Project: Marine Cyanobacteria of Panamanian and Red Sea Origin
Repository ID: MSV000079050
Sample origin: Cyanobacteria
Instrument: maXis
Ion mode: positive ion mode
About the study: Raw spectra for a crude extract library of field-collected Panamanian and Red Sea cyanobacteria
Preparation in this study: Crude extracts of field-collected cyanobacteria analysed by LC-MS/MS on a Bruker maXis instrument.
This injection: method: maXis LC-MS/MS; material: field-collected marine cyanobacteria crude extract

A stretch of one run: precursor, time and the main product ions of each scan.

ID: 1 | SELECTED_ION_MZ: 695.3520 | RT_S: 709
695.346 | 999 / 608.337 | 551 / 609.342 | 292 / 493.259 | 256
566.288 | 160 / 579.298 | 160 / 593.307 | 136 / 693.467 | 129
607.330 | 125 / 692.467 | 118

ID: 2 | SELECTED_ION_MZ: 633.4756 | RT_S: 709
633.471 | 999 / 631.434 | 41 / 631.472 | 35 / 243.118 | 29
507.329 | 24 / 509.346 | 22 / 215.096 | 19 / 230.111 | 19
434.869 | 18 / 577.428 | 18

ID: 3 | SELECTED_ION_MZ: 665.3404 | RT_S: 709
665.336 | 999 / 531.239 | 332 / 573.285 | 322 / 559.238 | 237
633.308 | 236 / 574.291 | 216 / 325.171 | 152 / 473.234 | 112
515.251 | 104 / 634.309 | 104

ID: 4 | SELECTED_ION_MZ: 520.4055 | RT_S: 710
520.400 | 999 / 250.142 | 221 / 518.431 | 125 / 296.148 | 106
278.136 | 102 / 517.372 | 79 / 518.340 | 77 / 251.147 | 72
237.112 | 64 / 149.095 | 60

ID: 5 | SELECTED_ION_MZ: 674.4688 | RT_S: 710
674.461 | 999 / 672.541 | 258 / 421.259 | 230 / 335.219 | 217
672.463 | 170 / 294.136 | 163 / 239.093 | 157 / 237.073 | 146
477.320 | 146 / 660.662 | 122

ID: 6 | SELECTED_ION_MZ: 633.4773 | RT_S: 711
633.470 | 999 / 631.440 | 58 / 171.062 | 29 / 155.066 | 28
507.327 | 26 / 533.252 | 24 / 112.045 | 21 / 142.056 | 19
616.595 | 18 / 282.215 | 16

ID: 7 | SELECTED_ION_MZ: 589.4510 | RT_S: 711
589.444 | 999 / 213.075 | 104 / 167.071 | 53 / 146.115 | 43
421.257 | 37 / 195.064 | 36 / 399.274 | 35 / 533.383 | 34
587.414 | 32 / 287.150 | 30

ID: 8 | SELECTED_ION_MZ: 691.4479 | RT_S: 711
251.093 | 999 / 205.085 | 565 / 688.477 | 370 / 631.420 | 350
269.103 | 315 / 608.335 | 266 / 519.291 | 253 / 233.081 | 216
689.478 | 197 / 632.426 | 168

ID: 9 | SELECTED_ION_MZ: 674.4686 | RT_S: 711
674.461 | 999 / 335.221 | 486 / 672.539 | 350 / 391.284 | 241
421.254 | 235 / 477.315 | 208 / 671.482 | 191 / 208.133 | 178
529.371 | 178 / 655.514 | 150

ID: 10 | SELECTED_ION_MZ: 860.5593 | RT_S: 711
860.548 | 999 / 415.175 | 864 / 471.239 | 765 / 527.301 | 758
528.301 | 572 / 441.296 | 469 / 693.362 | 464 / 637.304 | 338
694.366 | 338 / 749.425 | 302

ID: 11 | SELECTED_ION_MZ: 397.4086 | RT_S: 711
395.336 | 999 / 109.102 | 285 / 111.118 | 249 / 167.180 | 230
135.117 | 206 / 379.396 | 198 / 123.116 | 179 / 153.164 | 170
151.149 | 163 / 165.162 | 158

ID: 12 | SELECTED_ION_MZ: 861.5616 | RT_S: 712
415.174 | 999 / 527.299 | 742 / 471.237 | 642 / 693.366 | 632
749.427 | 389 / 528.305 | 355 / 750.426 | 319 / 861.551 | 314
694.365 | 270 / 637.302 | 266
